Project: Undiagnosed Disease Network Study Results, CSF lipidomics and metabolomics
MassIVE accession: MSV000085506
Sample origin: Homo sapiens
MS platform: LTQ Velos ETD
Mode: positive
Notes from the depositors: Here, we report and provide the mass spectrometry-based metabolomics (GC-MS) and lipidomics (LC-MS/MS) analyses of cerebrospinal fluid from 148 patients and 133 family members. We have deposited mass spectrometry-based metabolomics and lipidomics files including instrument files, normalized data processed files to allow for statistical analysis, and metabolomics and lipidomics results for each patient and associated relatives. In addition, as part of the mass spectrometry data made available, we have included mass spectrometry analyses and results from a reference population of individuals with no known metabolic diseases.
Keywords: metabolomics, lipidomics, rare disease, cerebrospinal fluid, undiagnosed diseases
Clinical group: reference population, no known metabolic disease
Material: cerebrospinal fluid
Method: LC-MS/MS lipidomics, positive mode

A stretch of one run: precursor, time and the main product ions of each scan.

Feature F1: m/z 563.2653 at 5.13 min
peak 495.6824 / 10
peak 496.5778 / 16
peak 497.3648 / 29
peak 503.3401 / 27
peak 505.3100 / 21
peak 507.2216 / 100
peak 527.3806 / 12
peak 545.2532 / 37
peak 546.3316 / 12
peak 554.2870 / 14

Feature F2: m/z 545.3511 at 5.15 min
peak 472.5779 / 9
peak 478.4171 / 100
peak 485.3303 / 13
peak 488.5282 / 13
peak 498.5911 / 14
peak 502.8900 / 9
peak 527.2932 / 22
peak 536.2927 / 63
peak 536.9843 / 21
peak 539.5250 / 12

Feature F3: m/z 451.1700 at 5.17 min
peak 165.0316 / 16
peak 231.0790 / 8
peak 331.1315 / 100
peak 339.0403 / 13
peak 369.1837 / 8
peak 377.0927 / 40
peak 387.1945 / 52
peak 395.1029 / 91
peak 433.1551 / 49
peak 451.1650 / 40

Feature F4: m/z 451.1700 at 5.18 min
peak 331.0837 / 3
peak 339.0877 / 1
peak 377.1349 / 2
peak 387.1480 / 46
peak 391.3526 / 1
peak 393.1885 / 1
peak 394.2221 / 6
peak 395.0763 / 100
peak 433.1183 / 40
peak 433.8088 / 1

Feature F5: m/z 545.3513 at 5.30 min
peak 290.8366 / 3
peak 353.0578 / 3
peak 383.7599 / 4
peak 444.9186 / 7
peak 446.1611 / 3
peak 472.6930 / 4
peak 478.3411 / 100
peak 479.1129 / 16
peak 527.4339 / 6
peak 536.4696 / 12

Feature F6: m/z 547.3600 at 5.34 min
peak 421.2840 / 11
peak 487.2237 / 51
peak 488.3695 / 19
peak 489.3058 / 13
peak 499.4635 / 20
peak 511.1471 / 10
peak 529.3771 / 100
peak 530.3734 / 73
peak 538.1746 / 21
peak 541.0985 / 46

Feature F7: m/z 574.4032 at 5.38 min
peak 321.8908 / 9
peak 366.3582 / 9
peak 507.4501 / 59
peak 508.1929 / 13
peak 527.6756 / 11
peak 539.1028 / 14
peak 556.4104 / 26
peak 557.3370 / 36
peak 565.2403 / 100
peak 565.9429 / 24

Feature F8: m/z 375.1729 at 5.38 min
peak 263.0478 / 48
peak 319.1105 / 100
peak 375.1738 / 61

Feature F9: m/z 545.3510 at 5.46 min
peak 272.3137 / 49
peak 273.3327 / 47
peak 444.6981 / 34
peak 445.4922 / 44
peak 459.1499 / 100
peak 459.8118 / 67
peak 460.5587 / 39
peak 485.0115 / 33
peak 527.3777 / 83
peak 528.0958 / 89

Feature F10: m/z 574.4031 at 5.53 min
peak 473.1758 / 10
peak 481.1606 / 100
peak 481.9085 / 17
peak 487.2828 / 12
peak 497.3742 / 9
peak 514.3400 / 10
peak 518.3474 / 11
peak 556.4213 / 33
peak 557.4796 / 37
peak 565.3160 / 25

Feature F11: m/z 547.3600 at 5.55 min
peak 447.2933 / 18
peak 459.2704 / 9
peak 487.2727 / 39
peak 488.2451 / 9
peak 489.1745 / 9
peak 503.1918 / 9
peak 529.3195 / 100
peak 530.3542 / 78
peak 538.2345 / 38
peak 538.9298 / 17

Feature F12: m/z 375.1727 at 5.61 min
peak 263.0478 / 48
peak 319.1104 / 100
peak 375.1737 / 61

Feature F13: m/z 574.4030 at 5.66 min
peak 351.7149 / 6
peak 366.7514 / 11
peak 381.3728 / 6
peak 411.6991 / 8
peak 520.4996 / 58
peak 524.7911 / 100
peak 548.5150 / 8
peak 556.4620 / 30
peak 557.5068 / 26
peak 565.7592 / 7

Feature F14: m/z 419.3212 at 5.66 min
peak 133.0844 / 4
peak 162.1111 / 23
peak 163.1173 / 46
peak 190.0840 / 7
peak 191.0902 / 91
peak 192.0963 / 100
peak 208.1167 / 4
peak 209.1229 / 66
peak 372.3103 / 4
peak 373.3164 / 8

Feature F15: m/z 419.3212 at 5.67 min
peak 162.1223 / 3
peak 163.1142 / 6
peak 191.1134 / 13
peak 192.1078 / 12
peak 208.2150 / 11
peak 209.1209 / 100
peak 372.3083 / 6
peak 373.3071 / 11
peak 400.3647 / 17
peak 401.3171 / 26

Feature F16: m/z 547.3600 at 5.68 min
peak 229.9756 / 5
peak 415.2725 / 4
peak 431.1969 / 4
peak 474.8833 / 6
peak 487.2185 / 41
peak 488.2799 / 13
peak 529.2519 / 56
peak 530.3111 / 39
peak 538.1749 / 100
peak 539.0046 / 30

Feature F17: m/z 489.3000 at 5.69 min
peak 319.1132 / 4
peak 320.1142 / 12
peak 321.1158 / 12
peak 375.1696 / 8
peak 376.1762 / 56
peak 377.1790 / 100
peak 431.2216 / 5
peak 432.2408 / 6
peak 433.2426 / 16
peak 482.9391 / 3

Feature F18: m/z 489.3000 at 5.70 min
peak 375.1226 / 1
peak 376.1443 / 8
peak 377.1543 / 11
peak 431.2581 / 7
peak 432.2222 / 45
peak 433.1932 / 100
peak 433.8009 / 3

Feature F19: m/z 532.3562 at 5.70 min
peak 319.1109 / 4
peak 375.1734 / 100
peak 431.2358 / 87
peak 487.2990 / 32

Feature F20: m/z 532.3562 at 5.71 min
peak 375.0537 / 1
peak 431.2011 / 21
peak 487.2511 / 100
peak 487.9008 / 2
peak 515.3221 / 1

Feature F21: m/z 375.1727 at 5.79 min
peak 263.0476 / 47
peak 319.1103 / 100
peak 375.1735 / 59

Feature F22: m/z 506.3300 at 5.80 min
peak 102.0676 / 9
peak 133.0863 / 38
peak 177.1122 / 13
peak 375.1737 / 10
peak 376.1763 / 63
peak 377.1791 / 100
peak 432.2390 / 30
peak 433.2429 / 95
peak 488.9557 / 11
peak 489.3052 / 53

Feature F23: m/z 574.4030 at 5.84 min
peak 411.6966 / 11
peak 451.4198 / 10
peak 452.3899 / 20
peak 502.9705 / 15
peak 520.5659 / 20
peak 524.8226 / 39
peak 539.4342 / 11
peak 542.4159 / 11
peak 556.4150 / 100
peak 557.5042 / 72

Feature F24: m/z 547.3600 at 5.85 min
peak 431.9628 / 2
peak 474.7695 / 4
peak 475.3876 / 7
peak 476.0010 / 3
peak 487.3053 / 18
peak 488.2953 / 4
peak 529.4267 / 22
peak 530.3774 / 22
peak 538.1854 / 100
peak 538.9442 / 29

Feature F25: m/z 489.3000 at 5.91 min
peak 136.1441 / 10
peak 319.0838 / 10
peak 320.1128 / 18
peak 321.1177 / 15
peak 375.1697 / 19
peak 376.1769 / 61
peak 376.7157 / 10
peak 377.1799 / 100
peak 433.2406 / 19
peak 484.7763 / 11

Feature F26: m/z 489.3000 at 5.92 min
peak 376.1273 / 9
peak 377.1514 / 10
peak 429.1922 / 2
peak 431.2368 / 4
peak 432.2149 / 42
peak 433.2239 / 100
peak 434.0195 / 1
peak 471.3034 / 45
peak 472.2738 / 53

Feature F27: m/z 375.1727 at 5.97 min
peak 263.0477 / 47
peak 319.1104 / 100
peak 375.1736 / 59

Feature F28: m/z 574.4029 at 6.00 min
peak 102.0676 / 14
peak 124.0812 / 10
peak 133.0862 / 100
peak 177.1130 / 26
peak 177.8338 / 6
peak 263.0421 / 9
peak 413.4087 / 6
peak 431.0056 / 6
peak 434.4740 / 6
peak 562.9338 / 6

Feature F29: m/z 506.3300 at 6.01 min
peak 96.0762 / 5
peak 133.0855 / 6
peak 219.8600 / 5
peak 375.1655 / 18
peak 376.1768 / 70
peak 377.1793 / 95
peak 432.2398 / 28
peak 433.2427 / 100
peak 487.3816 / 5
peak 489.3055 / 50

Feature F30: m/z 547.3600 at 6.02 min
peak 431.1089 / 7
peak 458.9029 / 11
peak 466.7028 / 6
peak 481.1717 / 49
peak 487.3077 / 100
peak 488.4281 / 28
peak 529.4845 / 46
peak 530.3916 / 59
peak 538.1882 / 25
peak 541.2175 / 19

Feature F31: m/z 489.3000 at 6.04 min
peak 376.1605 / 7
peak 377.1614 / 10
peak 431.2521 / 5
peak 432.2729 / 39
peak 433.2251 / 100
peak 471.2814 / 36
peak 472.3061 / 49
peak 472.9670 / 1

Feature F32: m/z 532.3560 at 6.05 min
peak 375.1397 / 2
peak 431.1828 / 23
peak 487.2633 / 100
peak 488.0496 / 2
peak 515.3357 / 23

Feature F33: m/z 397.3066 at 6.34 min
peak 267.1777 / 15
peak 271.0650 / 22
peak 290.0940 / 21
peak 309.1782 / 15
peak 321.2795 / 13
peak 337.1952 / 44
peak 339.1071 / 14
peak 351.4252 / 16
peak 361.3389 / 16
peak 379.1930 / 100

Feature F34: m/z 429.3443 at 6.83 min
peak 341.0626 / 6
peak 369.2735 / 5
peak 371.2862 / 100
peak 373.2692 / 4
peak 397.4423 / 3
peak 401.3478 / 8
peak 410.4270 / 3
peak 411.3868 / 16
peak 412.2629 / 3
peak 423.7078 / 14

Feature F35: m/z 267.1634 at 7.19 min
peak 109.1365 / 12
peak 123.1534 / 41
peak 169.1277 / 74
peak 183.2184 / 20
peak 197.2041 / 29
peak 209.0763 / 39
peak 221.2684 / 21
peak 225.2585 / 43
peak 235.2508 / 18
peak 249.1924 / 100

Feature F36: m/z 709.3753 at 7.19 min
peak 134.0860 / 12
peak 184.0735 / 100
peak 185.0771 / 16
peak 282.1887 / 11
peak 375.1097 / 16
peak 592.2090 / 12
peak 626.3677 / 13
peak 665.6594 / 80
peak 689.6037 / 13

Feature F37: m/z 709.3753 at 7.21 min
peak 481.1260 / 18
peak 649.3661 / 50
peak 651.1826 / 52
peak 664.7083 / 38
peak 665.6553 / 67
peak 677.3563 / 25
peak 683.8412 / 21
peak 690.4843 / 21
peak 691.4103 / 100
peak 692.5117 / 33

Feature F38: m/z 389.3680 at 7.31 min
peak 132.1215 / 3
peak 133.1277 / 68
peak 162.1432 / 37
peak 179.1698 / 33
peak 298.3050 / 3
peak 325.3163 / 5
peak 343.3265 / 4
peak 371.3593 / 3
peak 372.3421 / 9
peak 389.3689 / 100

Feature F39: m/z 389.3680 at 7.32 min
peak 87.1146 / 3
peak 132.1516 / 4
peak 133.1025 / 72
peak 162.1284 / 14
peak 179.1223 / 17
peak 298.2989 / 10
peak 325.3553 / 18
peak 343.3102 / 100
peak 371.3810 / 56
peak 372.3154 / 48

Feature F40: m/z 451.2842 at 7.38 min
peak 133.0729 / 17
peak 151.0768 / 10
peak 177.2176 / 11
peak 283.1782 / 37
peak 391.2257 / 15
peak 405.6532 / 17
peak 407.3886 / 9
peak 415.2901 / 15
peak 433.3771 / 100
peak 434.3780 / 12

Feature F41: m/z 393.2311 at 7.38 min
peak 102.9790 / 5
peak 120.9778 / 4
peak 134.9806 / 48
peak 192.9840 / 9
peak 207.0020 / 69
peak 225.0077 / 100
peak 289.0779 / 20
peak 359.8140 / 3
peak 361.1080 / 64
peak 375.3658 / 4

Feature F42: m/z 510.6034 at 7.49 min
peak 133.0845 / 5
peak 134.0908 / 4
peak 162.1111 / 9
peak 163.1174 / 48
peak 164.1236 / 32
peak 191.0903 / 41
peak 192.0964 / 100
peak 193.1024 / 35
peak 210.1293 / 72
peak 211.1341 / 3

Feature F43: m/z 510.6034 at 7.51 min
peak 163.1168 / 13
peak 191.1310 / 16
peak 192.1030 / 35
peak 193.0930 / 15
peak 209.1393 / 6
peak 210.1187 / 100
peak 211.1178 / 7
peak 490.7284 / 5
peak 491.6719 / 41
peak 493.4899 / 7

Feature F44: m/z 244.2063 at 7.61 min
peak 167.0679 / 28
peak 171.2044 / 12
peak 181.0623 / 9
peak 185.1629 / 9
peak 198.2317 / 10
peak 202.2024 / 12
peak 212.1667 / 8
peak 226.2445 / 100
peak 227.2249 / 96
peak 242.2068 / 9

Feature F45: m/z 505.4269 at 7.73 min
peak 159.0915 / 35
peak 160.0980 / 42
peak 188.0711 / 100
peak 189.0780 / 82
peak 205.1488 / 55
peak 206.1033 / 68
peak 415.3454 / 32
peak 476.5417 / 25
peak 487.4153 / 19
peak 505.4321 / 20

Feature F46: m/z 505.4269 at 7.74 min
peak 206.1206 / 8
peak 411.2366 / 3
peak 445.2593 / 5
peak 447.2925 / 100
peak 461.4486 / 4
peak 469.3740 / 6
peak 473.4289 / 3
peak 476.5298 / 5
peak 487.3713 / 27
peak 488.2642 / 14

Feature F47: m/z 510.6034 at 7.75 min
peak 133.0846 / 6
peak 134.0909 / 5
peak 162.1114 / 9
peak 163.1175 / 53
peak 164.1234 / 37
peak 191.0905 / 40
peak 192.0964 / 100
peak 193.1021 / 41
peak 210.1294 / 78
peak 211.1339 / 8

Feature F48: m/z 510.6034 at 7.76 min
peak 164.2118 / 4
peak 192.1731 / 38
peak 193.1460 / 14
peak 210.1591 / 100
peak 211.0759 / 7
peak 464.5693 / 37
peak 490.7576 / 6
peak 491.6812 / 47
peak 492.5518 / 58
peak 493.3199 / 5

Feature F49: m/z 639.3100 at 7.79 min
peak 338.0279 / 3
peak 393.0877 / 5
peak 394.0912 / 8
peak 395.0926 / 7
peak 525.1803 / 3
peak 526.1849 / 17
peak 527.1875 / 31
peak 582.2481 / 27
peak 583.2505 / 100
peak 639.3140 / 15

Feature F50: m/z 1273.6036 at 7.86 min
peak 272.2810 / 2
peak 337.0240 / 6
peak 393.0873 / 8
peak 525.1807 / 25
peak 526.1595 / 4
peak 554.3311 / 2
peak 581.2446 / 100
peak 637.3057 / 32
peak 731.0756 / 2
peak 768.1419 / 2

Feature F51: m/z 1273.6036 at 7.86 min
peak 469.0984 / 2
peak 525.1552 / 12
peak 581.2535 / 37
peak 637.2841 / 100
peak 637.9828 / 3

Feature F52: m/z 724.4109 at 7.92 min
peak 637.2847 / 13
peak 638.3962 / 34
peak 666.5065 / 10
peak 681.2003 / 8
peak 690.4598 / 8
peak 692.6407 / 11
peak 705.5897 / 12
peak 706.5199 / 28
peak 707.6257 / 12
peak 724.4078 / 100

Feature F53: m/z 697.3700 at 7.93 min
peak 625.9977 / 5
peak 637.3140 / 100
peak 638.3685 / 9
peak 641.2184 / 2
peak 659.3824 / 22
peak 660.3458 / 10
peak 688.4965 / 14

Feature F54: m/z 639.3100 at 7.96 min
peak 337.0244 / 3
peak 338.0275 / 3
peak 393.0873 / 5
peak 394.0910 / 8
peak 395.0925 / 7
peak 526.1844 / 13
peak 527.1871 / 31
peak 582.2480 / 24
peak 583.2502 / 100
peak 639.3141 / 14

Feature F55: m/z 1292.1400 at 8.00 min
peak 343.1434 / 8
peak 652.5135 / 5
peak 655.7031 / 11
peak 678.3720 / 23
peak 763.2718 / 4
peak 791.5794 / 4
peak 972.9984 / 29
peak 974.5463 / 100
peak 1206.7939 / 20
peak 1270.8538 / 32

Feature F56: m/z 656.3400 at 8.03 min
peak 584.7377 / 5
peak 596.1549 / 2
peak 597.1973 / 2
peak 598.3315 / 3
peak 599.2603 / 2
peak 600.2437 / 15
peak 637.3620 / 2
peak 638.4612 / 11
peak 639.3361 / 100
peak 640.1488 / 2

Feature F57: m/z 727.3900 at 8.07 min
peak 195.8697 / 2
peak 298.7345 / 2
peak 364.4184 / 2
peak 369.1831 / 9
peak 425.6871 / 2
peak 557.2027 / 4
peak 613.2698 / 32
peak 669.3334 / 100
peak 682.6681 / 2
peak 727.3860 / 39

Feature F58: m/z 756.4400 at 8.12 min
peak 133.0862 / 19
peak 177.1129 / 10
peak 177.2275 / 4
peak 369.1836 / 15
peak 469.0927 / 5
peak 525.1561 / 7
peak 557.1922 / 6
peak 613.2709 / 51
peak 669.3337 / 100
peak 756.4368 / 19

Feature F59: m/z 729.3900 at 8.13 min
peak 369.1849 / 8
peak 370.1859 / 7
peak 558.2129 / 3
peak 613.2684 / 10
peak 614.2752 / 30
peak 615.2768 / 15
peak 669.3347 / 15
peak 670.3366 / 100
peak 671.3401 / 62
peak 729.3950 / 24

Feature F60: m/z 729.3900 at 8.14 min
peak 669.4785 / 19
peak 670.3548 / 100
peak 671.3386 / 19

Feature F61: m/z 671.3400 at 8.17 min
peak 181.0265 / 27
peak 313.1208 / 29
peak 369.1837 / 65
peak 370.1868 / 100
peak 371.1894 / 38
peak 558.2115 / 56
peak 559.2139 / 42
peak 614.2741 / 100
peak 615.2767 / 88
peak 671.3391 / 49

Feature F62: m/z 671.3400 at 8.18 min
peak 369.2250 / 4
peak 370.2246 / 6
peak 371.2379 / 2
peak 557.2628 / 1
peak 558.2642 / 6
peak 559.2347 / 3
peak 613.6729 / 21
peak 614.4306 / 100
peak 615.2646 / 58

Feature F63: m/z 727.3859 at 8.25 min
peak 145.9340 / 8
peak 170.1094 / 8
peak 253.2290 / 7
peak 369.1819 / 22
peak 395.4857 / 7
peak 557.2040 / 16
peak 613.2692 / 86
peak 648.6046 / 7
peak 650.1891 / 7
peak 669.3333 / 100

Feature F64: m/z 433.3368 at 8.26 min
peak 162.1111 / 19
peak 163.1172 / 65
peak 164.1013 / 4
peak 191.1124 / 9
peak 204.0996 / 6
peak 205.1058 / 100
peak 206.1118 / 97
peak 223.1387 / 65
peak 372.3103 / 6
peak 373.3164 / 23

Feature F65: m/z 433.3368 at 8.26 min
peak 163.1129 / 3
peak 205.1291 / 15
peak 206.1167 / 12
peak 223.1599 / 100
peak 372.2767 / 5
peak 373.2974 / 16
peak 400.3603 / 24
peak 401.2795 / 60
peak 414.3551 / 9
peak 415.3139 / 16

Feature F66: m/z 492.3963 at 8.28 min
peak 296.1512 / 5
peak 433.3224 / 10
peak 434.3326 / 15
peak 447.3947 / 7
peak 460.3477 / 4
peak 464.8427 / 4
peak 473.4163 / 13
peak 474.4566 / 12
peak 475.4029 / 20
peak 492.4008 / 100

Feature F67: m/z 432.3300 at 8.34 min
peak 166.0884 / 8
peak 204.1144 / 9
peak 205.1341 / 17
peak 222.1028 / 100
peak 372.3303 / 16
peak 386.4606 / 3
peak 399.3544 / 13
peak 400.2925 / 66
peak 413.3555 / 5
peak 414.3489 / 21

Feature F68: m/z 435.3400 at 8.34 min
peak 163.1169 / 43
peak 164.1211 / 36
peak 205.1054 / 46
peak 206.1105 / 100
peak 207.1153 / 77
peak 208.1187 / 28
peak 223.1386 / 16
peak 224.1428 / 38
peak 225.1459 / 18
peak 375.3226 / 20

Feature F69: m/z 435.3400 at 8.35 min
peak 206.1428 / 19
peak 207.1166 / 19
peak 223.1455 / 43
peak 224.1551 / 100
peak 225.1444 / 67
peak 375.3331 / 20
peak 402.3644 / 58
peak 403.3409 / 91
peak 416.4130 / 32
peak 417.3684 / 29

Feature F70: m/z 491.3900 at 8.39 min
peak 109.1395 / 32
peak 127.0570 / 39
peak 164.9219 / 37
peak 206.2240 / 34
peak 211.1638 / 35
peak 225.8611 / 35
peak 354.0275 / 37
peak 366.8935 / 37
peak 371.1666 / 100
peak 447.2463 / 87

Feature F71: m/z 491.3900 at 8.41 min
peak 403.2313 / 17
peak 431.2987 / 27
peak 433.2760 / 35
peak 447.0743 / 21
peak 455.1988 / 19
peak 456.1682 / 15
peak 472.5596 / 21
peak 473.3244 / 100
peak 474.2101 / 45
peak 483.4352 / 13

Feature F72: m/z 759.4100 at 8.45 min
peak 184.0742 / 6
peak 241.0632 / 6
peak 245.0940 / 10
peak 283.2637 / 6
peak 284.2671 / 4
peak 301.1566 / 3
peak 371.1990 / 5
peak 401.2098 / 100
peak 645.3053 / 2
peak 701.3591 / 53

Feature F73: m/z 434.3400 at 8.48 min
peak 133.1086 / 89
peak 134.1117 / 22
peak 163.1171 / 30
peak 164.1216 / 21
peak 205.1056 / 69
peak 206.1108 / 100
peak 207.1155 / 40
peak 223.1389 / 43
peak 224.1430 / 48
peak 374.3221 / 25

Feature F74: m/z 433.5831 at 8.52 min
peak 133.0840 / 100
peak 166.0813 / 9
peak 167.0514 / 4
peak 223.1178 / 22
peak 373.2842 / 6
peak 386.6641 / 6
peak 400.3200 / 4
peak 401.2694 / 14
peak 414.6823 / 13
peak 416.1885 / 7

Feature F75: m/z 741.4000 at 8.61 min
peak 170.0564 / 29
peak 219.1748 / 89
peak 220.1781 / 40
peak 303.1669 / 28
peak 304.1696 / 11
peak 309.2793 / 17
peak 521.3342 / 52
peak 522.3372 / 100
peak 523.3405 / 17
peak 683.3480 / 25

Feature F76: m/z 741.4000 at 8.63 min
peak 219.1038 / 34
peak 220.1226 / 23
peak 303.1499 / 16
peak 521.3064 / 48
peak 522.3757 / 100
peak 523.3709 / 31
peak 681.4955 / 14
peak 683.2863 / 79
peak 722.5202 / 13
peak 723.5496 / 30

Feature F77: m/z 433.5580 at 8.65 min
peak 90.0549 / 2
peak 91.0612 / 2
peak 114.0665 / 5
peak 133.0834 / 100
peak 133.1065 / 2
peak 134.0868 / 1

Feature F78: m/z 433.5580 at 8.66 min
peak 90.1102 / 1
peak 91.0662 / 2
peak 133.0964 / 100
peak 134.1023 / 2
peak 223.1898 / 3
peak 401.3605 / 2
peak 414.8986 / 2

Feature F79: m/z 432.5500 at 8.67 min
peak 90.0425 / 2
peak 114.0469 / 4
peak 132.1171 / 4
peak 133.0899 / 100
peak 146.1047 / 8
peak 166.1576 / 1
peak 222.2092 / 2
peak 372.3215 / 1
peak 396.2436 / 3
peak 415.2548 / 18

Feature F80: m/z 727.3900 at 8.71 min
peak 133.0873 / 22
peak 153.9596 / 17
peak 184.0737 / 62
peak 333.9018 / 19
peak 369.1867 / 18
peak 427.1891 / 73
peak 551.7747 / 16
peak 557.2056 / 28
peak 613.2681 / 95
peak 669.3299 / 100

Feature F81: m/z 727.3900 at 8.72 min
peak 642.2928 / 21
peak 666.7595 / 18
peak 667.4355 / 55
peak 668.7851 / 25
peak 669.4318 / 100
peak 671.1758 / 31
peak 695.3630 / 19
peak 709.2913 / 60
peak 710.3557 / 25
peak 718.7103 / 17

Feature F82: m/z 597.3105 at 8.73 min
peak 123.0794 / 32
peak 133.0862 / 100
peak 159.0805 / 59
peak 164.9218 / 30
peak 177.1120 / 43
peak 195.0972 / 26
peak 219.1750 / 39
peak 235.1298 / 30
peak 331.1288 / 48
peak 348.4083 / 26

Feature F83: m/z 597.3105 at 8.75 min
peak 368.9973 / 14
peak 387.1628 / 18
peak 536.2645 / 19
peak 537.2352 / 46
peak 538.2373 / 19
peak 539.2425 / 34
peak 564.5375 / 16
peak 578.6035 / 45
peak 579.4487 / 100
peak 580.5574 / 28

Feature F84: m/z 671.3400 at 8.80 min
peak 181.0265 / 22
peak 314.1245 / 21
peak 369.1835 / 49
peak 370.1868 / 75
peak 371.1894 / 44
peak 558.2113 / 38
peak 559.2138 / 44
peak 614.2740 / 61
peak 615.2764 / 100
peak 671.3391 / 56

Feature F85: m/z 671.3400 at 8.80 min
peak 283.2874 / 7
peak 370.1865 / 7
peak 575.3169 / 8
peak 593.3582 / 16
peak 613.5406 / 17
peak 614.3658 / 100
peak 615.2462 / 88
peak 639.3069 / 9
peak 653.4683 / 17
peak 654.4502 / 18

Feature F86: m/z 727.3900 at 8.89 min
peak 253.1575 / 11
peak 471.1860 / 15
peak 573.5529 / 9
peak 640.2997 / 16
peak 641.7026 / 16
peak 667.4267 / 27
peak 668.5970 / 28
peak 669.4771 / 100
peak 695.6362 / 12
peak 709.2399 / 61

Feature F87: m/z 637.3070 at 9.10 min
peak 165.0317 / 15
peak 241.0634 / 8
peak 297.1261 / 12
peak 353.1888 / 100
peak 354.1916 / 6
peak 393.0880 / 10
peak 525.1656 / 15
peak 525.2305 / 20
peak 581.2904 / 75
peak 582.2959 / 7

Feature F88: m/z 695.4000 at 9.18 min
peak 353.1883 / 5
peak 581.2802 / 13
peak 637.3433 / 100
peak 695.3948 / 63

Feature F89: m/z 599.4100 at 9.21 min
peak 133.0862 / 24
peak 146.9820 / 9
peak 177.1126 / 8
peak 219.1748 / 97
peak 220.1783 / 100
peak 221.1814 / 36
peak 393.3355 / 4
peak 539.3154 / 8
peak 540.3074 / 4
peak 543.1884 / 8

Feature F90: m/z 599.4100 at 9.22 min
peak 219.1517 / 93
peak 220.1502 / 100
peak 221.1254 / 38
peak 525.0653 / 4
peak 526.2670 / 9
peak 539.3199 / 9
peak 543.1692 / 4
peak 580.7440 / 8
peak 581.5633 / 58
peak 582.3789 / 54

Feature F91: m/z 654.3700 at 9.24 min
peak 283.2399 / 5
peak 309.2260 / 4
peak 569.2017 / 5
peak 594.3090 / 5
peak 595.3683 / 3
peak 596.4197 / 5
peak 598.4072 / 4
peak 618.4171 / 4
peak 636.3717 / 9
peak 637.3794 / 100

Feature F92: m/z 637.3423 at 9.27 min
peak 165.0316 / 14
peak 241.0632 / 7
peak 297.1259 / 13
peak 353.1887 / 100
peak 393.0879 / 12
peak 525.1702 / 21
peak 525.2334 / 16
peak 581.2239 / 41
peak 581.2957 / 63
peak 637.3459 / 92

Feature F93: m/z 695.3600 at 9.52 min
peak 184.0922 / 100
peak 606.7149 / 12
peak 610.2662 / 25
peak 613.1833 / 18
peak 635.3452 / 29
peak 637.2878 / 28
peak 639.3040 / 16
peak 657.0447 / 11
peak 663.4937 / 10
peak 677.3151 / 24

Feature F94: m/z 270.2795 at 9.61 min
peak 124.0293 / 2
peak 158.2065 / 3
peak 210.1494 / 4
peak 212.1236 / 4
peak 214.2199 / 3
peak 224.2692 / 2
peak 228.1742 / 100
peak 238.1972 / 2
peak 252.1845 / 17
peak 253.1776 / 14

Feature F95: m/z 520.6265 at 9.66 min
peak 133.0872 / 5
peak 143.0818 / 29
peak 145.0722 / 63
peak 187.9290 / 4
peak 192.8429 / 4
peak 238.2265 / 5
peak 273.8495 / 4
peak 309.2795 / 100
peak 373.3370 / 5
peak 461.3054 / 4

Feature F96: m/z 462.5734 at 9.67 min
peak 117.1186 / 2
peak 143.1356 / 41
peak 145.0815 / 100
peak 146.0243 / 4
peak 162.0856 / 3
peak 402.4368 / 2
peak 429.7958 / 12
peak 431.1963 / 2
peak 443.8276 / 2
peak 444.8018 / 24

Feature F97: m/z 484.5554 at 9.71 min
peak 467.4211 / 100

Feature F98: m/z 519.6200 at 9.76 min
peak 459.2560 / 4
peak 461.5612 / 100
peak 469.4069 / 4
peak 475.1128 / 3
peak 483.4195 / 4
peak 487.3936 / 4
peak 501.4077 / 19
peak 502.3291 / 4
peak 508.3276 / 4
peak 513.6631 / 14

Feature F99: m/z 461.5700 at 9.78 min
peak 143.0645 / 30
peak 144.1452 / 4
peak 145.0344 / 71
peak 223.0719 / 8
peak 289.0716 / 3
peak 401.2621 / 5
peak 429.4957 / 65
peak 442.7718 / 3
peak 443.4921 / 17
peak 444.5117 / 100

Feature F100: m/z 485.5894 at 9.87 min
peak 125.0937 / 5
peak 167.0820 / 2
peak 185.1150 / 12
peak 485.5896 / 100
